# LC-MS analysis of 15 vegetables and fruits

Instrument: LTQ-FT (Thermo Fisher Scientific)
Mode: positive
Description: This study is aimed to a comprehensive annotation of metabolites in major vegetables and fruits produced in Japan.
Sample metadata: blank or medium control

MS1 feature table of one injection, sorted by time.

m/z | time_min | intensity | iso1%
406.244 | 104.20 | 3.9e3 | -
626.536 | 104.20 | 3.6e3 | -
249.206 | 104.24 | 5.0e3 | -
654.371 | 104.24 | 4.5e3 | -
394.244 | 104.24 | 4.3e3 | -
768.673 | 104.24 | 3.8e3 | -
673.429 | 104.24 | 3.4e3 | -
630.371 | 104.24 | 3.3e3 | -
668.387 | 104.24 | 3.1e3 | -
552.339 | 104.27 | 7.7e3 | -
616.355 | 104.27 | 5.4e3 | -
698.631 | 104.27 | 3.9e3 | -
409.150 | 104.27 | 3.7e3 | -
570.293 | 104.27 | 3.5e3 | -
452.395 | 104.31 | 6.7e3 | -
568.333 | 104.31 | 4.3e3 | -
482.260 | 104.31 | 3.4e3 | -
466.302 | 104.31 | 3.3e3 | -
638.375 | 104.31 | 3.3e3 | -
526.286 | 104.31 | 3.3e3 | -
1129.400 | 104.31 | 3.3e3 | -
655.570 | 104.31 | 3.2e3 | -
632.351 | 104.35 | 3.8e3 | -
670.563 | 104.35 | 3.1e3 | -
736.486 | 104.38 | 8.0e3 | -
256.263 | 104.38 | 7.3e3 | -
380.951 | 104.38 | 5.7e3 | -
679.450 | 104.38 | 5.0e3 | 70
594.350 | 104.38 | 4.2e3 | -
614.376 | 104.38 | 3.9e3 | -
726.626 | 104.38 | 3.9e3 | -
470.260 | 104.38 | 3.8e3 | -
462.270 | 104.38 | 3.6e3 | -
696.477 | 104.42 | 3.4e3 | -
700.574 | 104.42 | 3.3e3 | -
584.309 | 104.42 | 3.3e3 | -
409.170 | 104.46 | 6.7e3 | -
502.160 | 104.46 | 5.4e3 | -
1016.692 | 104.46 | 5.1e3 | -
606.349 | 104.46 | 3.5e3 | -
526.323 | 104.49 | 5.6e3 | -
789.103 | 104.49 | 5.1e3 | -
249.206 | 104.49 | 4.8e3 | -
596.329 | 104.49 | 3.9e3 | -
1030.710 | 104.49 | 3.7e3 | -
649.865 | 104.49 | 3.6e3 | -
422.384 | 104.49 | 3.6e3 | -
540.302 | 104.53 | 5.7e3 | -
598.344 | 104.53 | 5.5e3 | -
789.086 | 104.53 | 5.0e3 | -
850.254 | 104.53 | 4.5e3 | -
1004.278 | 104.53 | 3.9e3 | -
568.533 | 104.53 | 3.6e3 | -
611.776 | 104.53 | 3.3e3 | -
584.489 | 104.53 | 3.3e3 | -
556.298 | 104.53 | 3.2e3 | -
736.475 | 104.56 | 6.8e3 | -
506.297 | 104.56 | 4.7e3 | -
514.287 | 104.56 | 4.2e3 | -
668.585 | 104.56 | 3.8e3 | -
640.392 | 104.56 | 3.5e3 | -
486.292 | 104.60 | 5.8e3 | -
441.908 | 104.60 | 5.4e3 | -
580.334 | 104.60 | 4.5e3 | -
409.174 | 104.60 | 4.4e3 | -
634.366 | 104.60 | 4.0e3 | -
253.086 | 104.60 | 3.8e3 | -
1112.687 | 104.60 | 3.5e3 | -
198.185 | 104.60 | 3.4e3 | -
614.537 | 104.60 | 3.1e3 | -
498.292 | 104.64 | 5.9e3 | -
1104.684 | 104.64 | 5.8e3 | -
424.255 | 104.64 | 4.6e3 | -
584.475 | 104.64 | 3.8e3 | -
442.265 | 104.64 | 3.1e3 | -
849.771 | 104.67 | 4.3e3 | -
582.350 | 104.67 | 4.0e3 | -
426.270 | 104.67 | 4.0e3 | -
494.297 | 104.67 | 3.6e3 | -
496.276 | 104.71 | 5.4e3 | -
249.206 | 104.71 | 5.0e3 | -
450.270 | 104.71 | 4.4e3 | -
624.360 | 104.71 | 4.2e3 | -
522.328 | 104.71 | 3.9e3 | -
658.526 | 104.71 | 3.7e3 | -
510.328 | 104.71 | 3.5e3 | -
849.063 | 104.71 | 3.2e3 | -
519.210 | 104.71 | 3.1e3 | -
524.307 | 104.74 | 5.6e3 | -
427.379 | 104.74 | 4.2e3 | -
777.234 | 104.74 | 4.2e3 | 69
512.307 | 104.74 | 4.1e3 | -
458.421 | 104.74 | 3.5e3 | -
426.234 | 104.74 | 3.3e3 | -
440.250 | 104.78 | 4.4e3 | -
628.516 | 104.78 | 3.9e3 | -
672.542 | 104.78 | 3.3e3 | -
690.474 | 104.82 | 8.2e3 | -
538.520 | 104.82 | 4.8e3 | -
412.255 | 104.82 | 4.5e3 | -
522.292 | 104.82 | 3.9e3 | -
482.297 | 104.85 | 4.7e3 | -
502.287 | 104.85 | 4.0e3 | -
696.615 | 104.85 | 3.7e3 | -
754.659 | 104.85 | 3.5e3 | -
570.313 | 104.85 | 3.3e3 | -
634.365 | 104.85 | 3.2e3 | -
480.321 | 104.89 | 8.2e3 | -
920.592 | 104.89 | 4.2e3 | -
671.544 | 104.89 | 3.3e3 | -
1004.280 | 104.89 | 3.2e3 | -
736.479 | 104.93 | 6.0e3 | -
1104.702 | 104.93 | 5.8e3 | -
441.897 | 104.93 | 5.5e3 | -
960.956 | 104.93 | 4.5e3 | -
441.901 | 104.93 | 4.5e3 | -
556.334 | 104.93 | 3.6e3 | -
655.570 | 104.93 | 3.4e3 | -
550.323 | 104.93 | 3.1e3 | -
736.464 | 104.96 | 6.7e3 | -
502.142 | 104.96 | 6.4e3 | -
680.482 | 104.96 | 4.1e3 | -
596.562 | 104.96 | 3.5e3 | -
253.086 | 104.96 | 3.4e3 | -
354.337 | 104.96 | 3.4e3 | -
1380.851 | 105.00 | 6.8e3 | -
638.608 | 105.12 | 7.9e3 | -
340.357 | 105.12 | 7.3e3 | -
409.164 | 105.12 | 5.6e3 | -
338.342 | 105.12 | 5.0e3 | -
429.240 | 105.15 | 7.2e3 | -
391.284 | 105.15 | 6.9e3 | -
526.081 | 105.15 | 6.5e3 | -
581.458 | 105.15 | 5.5e3 | -
613.761 | 105.15 | 4.7e3 | -
640.615 | 105.15 | 4.6e3 | -
1348.909 | 105.15 | 4.4e3 | -
253.086 | 105.15 | 4.2e3 | -
441.909 | 105.15 | 3.6e3 | -
532.581 | 105.15 | 3.2e3 | -
324.207 | 105.19 | 5.4e3 | -
526.055 | 105.26 | 7.3e3 | -
690.442 | 105.26 | 6.4e3 | -
581.417 | 105.26 | 3.7e3 | -
380.941 | 105.30 | 4.0e3 | -
409.158 | 105.30 | 3.7e3 | -
581.406 | 105.38 | 4.9e3 | -
552.337 | 105.38 | 4.0e3 | -
480.295 | 105.38 | 3.1e3 | -
324.207 | 105.53 | 3.7e3 | -
581.417 | 105.61 | 4.6e3 | -
613.711 | 105.61 | 3.8e3 | -
649.816 | 105.61 | 3.6e3 | -
581.423 | 105.66 | 3.2e3 | -
581.423 | 106.64 | 3.6e3 | -
526.050 | 106.64 | 3.3e3 | -
